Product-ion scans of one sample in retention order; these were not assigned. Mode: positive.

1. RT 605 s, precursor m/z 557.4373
<10%: [107.9663 176.0697 184.8875 199.1238 223.1026 231.1020 243.1616 269.3172 271.0556 285.2481 285.8191 295.9086 299.2315 319.2213 347.7899 371.2396 415.2771 451.2317 474.4358 513.3478 515.3111 522.3165 533.5437 547.6455 553.8691 554.8895 555.3697]
>70%: [557.4357]

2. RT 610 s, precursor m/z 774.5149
<10%: [85.0635 87.0496 177.1137 194.9967 201.1239 244.1646 335.1613 361.2391 388.2502 391.2054 391.2919 430.2874 445.2817 456.2553 551.9169 602.3551 712.4940 714.5775 749.7217 770.9955 771.5084 772.4957 772.6055]
10-30%: [334.1699 696.5069 714.4902 772.0185]
>70%: [774.5135]

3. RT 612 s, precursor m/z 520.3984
10-30%: [78.9686 113.1415 127.0389 151.0997 163.1470 165.0658 184.8877 190.1199 193.1165 207.2050 208.1295 209.1125 233.1317 233.9511 249.9606 253.0534 296.1548 381.3322 460.4043 517.3396]
30-70%: [149.0938 191.1039 232.1318 251.1494 278.1383 408.2753 520.4019]
>70%: [250.1441]

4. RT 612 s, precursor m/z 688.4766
<10%: [157.1210 189.0850 223.0990 233.1688 261.1656 288.1704 291.1308 294.1473 325.1622 348.1392 357.2185 371.1627 519.3867 574.3372 575.3355 626.4603 628.4419 632.4480]
10-30%: [117.0915 251.0880 270.1078 308.1499 576.3489 577.3491 628.4739 685.4349 686.4478]
>70%: [688.4763]

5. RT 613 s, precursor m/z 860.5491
10-30%: [157.1409 175.0375 176.1334 195.0052 252.9902 314.1877 332.1837 335.0705 379.1933 389.8496 395.9573 415.1694 427.7587 517.4223 656.0130 692.4595 705.2123 719.1222 748.4803 749.4269 750.4123 779.5465 800.5342 801.5366 823.0358 856.6791 858.5297]
>70%: [860.5446]

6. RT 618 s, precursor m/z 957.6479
10-30%: [87.0457 163.1022 190.9125 194.9994 198.1097 203.1301 235.1870 260.1800 261.1653 300.2585 310.0221 369.3501 413.1008 421.9070 560.8860 564.6068 593.5591 621.3945 668.7568 688.4662 697.7454 773.0153 787.5028 795.3155 870.3005 955.5760 955.9079]
>70%: [957.6453]

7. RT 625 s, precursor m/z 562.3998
10-30%: [176.0652 184.8876 220.9699 260.0196 282.2783 282.3158 309.3244 311.3185 321.0034 349.1595 361.2324 363.2073 364.1694 387.2549 475.2913 475.3848 485.3054 560.4149]
30-70%: [299.3034 307.1070 310.3076 327.3328 419.2337 559.3796 560.3730 560.5148]
>70%: [363.1709 559.5132]

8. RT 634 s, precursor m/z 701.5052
10-30%: [136.0042 146.1005 176.0613 177.1199 186.1227 215.1647 251.1376 258.1546 260.9569 261.0694 265.0740 273.6941 329.2447 354.2303 381.2894 392.9725 408.8015 421.1934 459.3173 589.3857 589.9014 644.3698 693.3897 698.4457 698.9456 699.2597 699.4557]
>70%: [701.5071]

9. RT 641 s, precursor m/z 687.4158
10-30%: [109.0039 139.9504 195.0052 239.0842 283.9306 285.1681 302.1415 314.8858 335.7622 341.1934 397.2321 401.7219 426.3783 438.2783 485.4901 487.3227 516.3873 517.4223 523.4722 525.4708 545.4669 574.8424 646.3542 684.9767 685.5008]
30-70%: [684.4445 685.4431]
>70%: [687.4158]

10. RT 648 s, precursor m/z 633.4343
10-30%: [141.0908 147.0776 154.0832 158.9677 172.1328 199.1296 201.1658 211.0543 222.0471 225.0998 242.8427 253.1070 265.1708 268.2160 269.0371 289.1815 323.9954 341.1969 368.9187 409.1777 518.5621 520.4743 521.0051 521.3077 522.3036 585.5633]
30-70%: [631.3994]
>70%: [633.4291]

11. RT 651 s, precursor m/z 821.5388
10-30%: [117.0894 173.1176 186.1281 216.1008 233.1795 253.1041 265.1646 277.1714 293.1644 295.7896 305.0999 325.7120 329.1942 384.2531 481.3057 545.3661 549.9054 589.0325 604.4361 605.4678 816.5701 818.0669 819.5412]
30-70%: [283.1125 817.5806 818.5772 819.5776]
>70%: [821.5355]

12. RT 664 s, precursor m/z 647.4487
<10%: [175.8537 211.0861 211.1063 292.8564 590.5288]
10-30%: [149.0635 176.0631 177.1237 193.0485 230.0804 245.1087 304.1510 332.1477 378.2236 406.2229 434.2969 475.2984 477.3074 488.1129 535.3212 536.3279 587.5201 589.4409]
30-70%: [211.0592 229.0693 286.1437 587.4326]
>70%: [647.4468]

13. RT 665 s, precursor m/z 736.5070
10-30%: [173.0600 176.0726 193.0833 211.0987 226.9768 255.0862 257.1030 279.0832 353.1608 426.0089 467.1942 472.7666 567.9045 648.4192 649.4761 733.5587]
30-70%: [115.0768 221.0816 226.9535 237.0781 239.0864 622.3668 647.4158 732.5434 733.9807 734.4868]
>70%: [733.4830 736.5089]

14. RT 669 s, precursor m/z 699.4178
<10%: [87.0423 226.9503 240.1866 426.1495 482.9846 530.4373 646.3606]
10-30%: [55.9444 162.0484 168.8937 175.0301 187.0749 188.1245 200.1161 213.0682 227.1242 244.1681 282.2856 319.2192 355.7368 377.3063 409.7716 444.7371 474.2863 531.3140 591.3810 645.3669]
>70%: [699.4174]

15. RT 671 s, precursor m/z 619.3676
10-30%: [90.9731 97.1026 103.0743 120.0008 162.0484 163.0470 176.0666 177.0690 218.9188 235.0872 265.0616 287.0956 323.0310 329.2202 345.1642 393.1152 417.9733 430.7293 477.9952 532.3070 544.7396 573.3721 583.3928 615.5877 616.3821 617.5051 617.8587]
>70%: [619.3638]

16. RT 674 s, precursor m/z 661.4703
10-30%: [124.1233 146.0699 162.0487 212.0355 227.0677 266.1247 275.1409 277.1726 298.1718 314.1186 321.8643 334.2428 353.2484 378.2072 381.2366 392.9031 460.3381 477.3222 495.8802 510.5576 511.3481 549.3297 562.8682 598.4905 603.4614 658.4060 658.5029]
>70%: [661.4655]

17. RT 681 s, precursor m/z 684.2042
10-30%: [87.0421 132.9886 149.0419 221.0813 223.0658 226.0499 267.0085 281.0511 298.9707 299.0677 304.0103 310.3094 313.1490 341.0140 343.0140 360.0256 361.0283 374.0993 432.0959 440.2016]
30-70%: [147.0654 225.0436 355.0672 356.0636 429.0892 430.0901 431.0865]
>70%: [359.0281]

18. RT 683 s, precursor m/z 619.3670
10-30%: [143.9769 158.9603 162.0505 184.8906 197.1123 216.9197 255.1575 289.2310 298.0194 312.8958 324.0850 328.1776 334.9503 336.7938 343.2601 373.9840 387.2906 416.9689 457.2616 496.0948 511.2860 542.4623 594.4144 613.4522 615.5685 617.4808]
30-70%: [176.0643]
>70%: [619.3632]

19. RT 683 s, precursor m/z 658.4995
<10%: [162.0484 207.0672 208.1298 225.0780 231.1736 242.2818 258.1154 258.9049 266.0742 296.1410 334.2332 385.9841 414.2283 432.2343 434.2544 452.5161 529.4553 544.3666 549.3315 571.1530 575.4225 656.6446 656.9332]
10-30%: [545.3607 546.3751 547.3800]
30-70%: [656.4833]
>70%: [658.5015]

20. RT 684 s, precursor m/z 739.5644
10-30%: [72.0688 96.0920 102.1314 162.0628 176.0710 176.1092 200.9540 216.9192 234.1512 243.2885 306.1332 345.1772 391.2799 462.9232 557.2189 578.4260 583.5291 679.9530 682.5006 702.4205 735.4434 736.3830 736.6096 737.6081]
30-70%: [308.1454 736.4539 739.5635]
>70%: [575.4254]

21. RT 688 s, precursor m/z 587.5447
10-30%: [111.0784 128.9547 158.0188 164.9172 165.0091 169.0530 174.9581 176.0631 226.9496 243.8500 284.9893 336.0053 336.9352 352.7901 353.8251 361.1696 369.2119 387.0392 403.7433 416.0184 416.9515 456.4955 481.7944 543.2760 583.0055 585.5779]
30-70%: [216.9191]
>70%: [587.5459]

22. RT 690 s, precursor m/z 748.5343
10-30%: [80.9506 115.0761 193.0419 196.0949 226.9500 240.2599 251.0868 275.1364 295.1471 299.1393 300.2923 320.1436 363.3009 425.2790 501.7253 547.0048 563.4366 576.3925 667.5347 702.4031 703.4095 704.4103]
30-70%: [666.5331 688.5223 689.5165 744.5379 745.5397]
>70%: [748.5302]

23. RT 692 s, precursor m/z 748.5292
<10%: [158.9571 180.8895 229.1464 294.2892 561.9393 577.4500]
10-30%: [97.0999 117.0996 133.0866 138.1004 196.0022 208.9087 226.9480 252.0964 269.0980 310.1646 474.9389 477.3445 510.9558 524.9810 553.3065 666.5266 689.5112 702.4012 703.3951 746.5392]
30-70%: [688.5128]
>70%: [748.5288]

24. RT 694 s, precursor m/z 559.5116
10-30%: [90.9721 110.0327 119.0063 148.9362 158.9639 160.0309 162.0454 176.9744 184.8831 200.9485 216.9224 217.9262 219.0134 226.9471 227.1966 243.0483 253.0037 329.2453 337.1597 340.9151 353.2363 363.1461 435.0798 493.3933 515.3262 515.3623 557.4368]
>70%: [559.5135]

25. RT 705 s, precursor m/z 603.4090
<10%: [561.2919 601.6243]
10-30%: [130.1589 331.2208 379.2000 414.1122 487.3844 549.3415 558.4367 601.4658 601.5294]
>70%: [603.4108]

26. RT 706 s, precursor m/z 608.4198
<10%: [162.0986 327.2025 329.1400 351.2210 372.8816 413.1741 453.0291 475.3032 495.2276 524.3369 566.0303 582.8345 588.3958 589.8336 591.2056 603.3124 605.4000 606.4170 606.6814 606.9017]
10-30%: [88.0503 242.2794 262.1529 369.2169 470.3839 538.3311 606.4611]
>70%: [608.4232]

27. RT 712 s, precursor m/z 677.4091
10-30%: [90.9747 94.0684 132.9861 175.0347 206.8901 226.9496 243.9466 244.9381 270.9785 307.8871 311.1993 336.8226 356.9325 378.8858 405.0033 405.2233 448.2640 451.2404 504.1410 508.4396 511.2495 549.4756 566.3890 657.4334 673.3915 675.3457 675.4796]
>70%: [677.4067]

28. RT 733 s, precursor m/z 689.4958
<10%: [203.1273 282.9262 355.0796 371.1595 644.4494]
10-30%: [90.9747 93.0723 152.0687 175.1109 226.9502 243.9404 309.2262 320.1955 379.8965 382.8470 465.2362 482.3277 545.4662 559.1782 577.3734 578.3738 579.3674 579.4073 618.4544 686.4293 687.4492 687.5422]
>70%: [689.4948]

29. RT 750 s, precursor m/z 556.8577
30-70%: [131.0054 132.0975 133.0841 138.0628 198.8005 200.9477 203.0583 203.1292 216.9407 226.2155 276.1480 284.9069 286.0344 302.8278 334.2866 352.8974 354.1158 362.9388 386.0531 421.0602 500.4319 519.3610 539.5231 553.8489 553.9137 554.4565]
>70%: [226.9491 554.3707]

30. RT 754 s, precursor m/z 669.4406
<10%: [90.9747 175.1348 222.0471 258.1033 280.1214 294.8704 294.9336 296.9907 298.0331 301.2126 312.3011 322.9086 387.2162 409.7302 410.8940 411.2809 503.3127 511.5663 538.4785 577.4285 591.3649 601.5117 647.4209 647.9218 667.4596]
10-30%: [176.0647 226.9587]
>70%: [669.4375]

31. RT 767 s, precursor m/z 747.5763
<10%: [87.0499 90.9751 107.9669 131.0294 226.9448 233.1469 241.0706 269.9977 270.0272 270.9736 328.7194 380.2627 474.9582 475.2052 487.3377 499.2766 506.0736 522.3105 532.3489 540.4014 633.4306 636.4658 651.9128]
10-30%: [538.3976 710.7424]
30-70%: [635.4497 745.5580]
>70%: [747.5786]

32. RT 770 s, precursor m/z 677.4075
<10%: [355.2791 428.9854 529.8737 538.4655 558.5547 573.3762 646.5522 674.5494 675.5594]
10-30%: [121.0898 165.0200 247.2090 258.2698 272.2951 341.0654 422.1164 465.6537 503.6783 539.3873 540.3989 540.4510 551.3444 557.5074 674.3275 675.8150]
30-70%: [537.3989 538.3972]
>70%: [677.4109]

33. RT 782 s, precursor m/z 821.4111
<10%: [156.1380 158.0818 158.1193 158.1518 159.0983 160.0776 160.1323 162.1042 218.9288 349.7287 401.1047 415.9630 487.9946 495.2719 512.2533 532.9574 537.3907 537.4230 548.8245 684.4442 684.8574 685.5590 686.5392 765.0836 805.1806]
10-30%: [687.4396]
30-70%: [686.4385]
>70%: [685.4341]

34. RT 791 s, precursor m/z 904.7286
10-30%: [73.8928 124.0863 158.9636 166.1862 216.0977 227.0696 243.9415 245.1001 247.1804 270.9807 290.3069 294.9395 329.2407 398.1277 446.8806 495.2558 498.9029 607.3883 634.8713 663.4515 664.4532 702.8661 843.6367]
30-70%: [243.2885 362.9231]
>70%: [226.9509 242.2839 430.9131]

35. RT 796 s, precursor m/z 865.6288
10-30%: [155.9644 158.9623 204.1249 224.9151 243.9346 283.1072 292.9075 298.1945 302.1134 318.9024 334.7394 352.8943 360.6873 388.0422 412.8993 430.9140 456.8325 486.1342 524.8240 526.7841 561.0045 576.8699 752.7831 772.6737 865.6342]
30-70%: [226.9489 566.5224]
>70%: [565.5178]

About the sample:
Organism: Pseudomonas aeruginosa
MS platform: maXis
Preparation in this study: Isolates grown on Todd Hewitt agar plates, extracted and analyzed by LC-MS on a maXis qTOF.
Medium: Todd Hewitt agar
Material: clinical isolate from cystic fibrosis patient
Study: CF Strains Todd Hewitt Agar
Keywords: Cystic fibrosis, bacterial isolates
Accession: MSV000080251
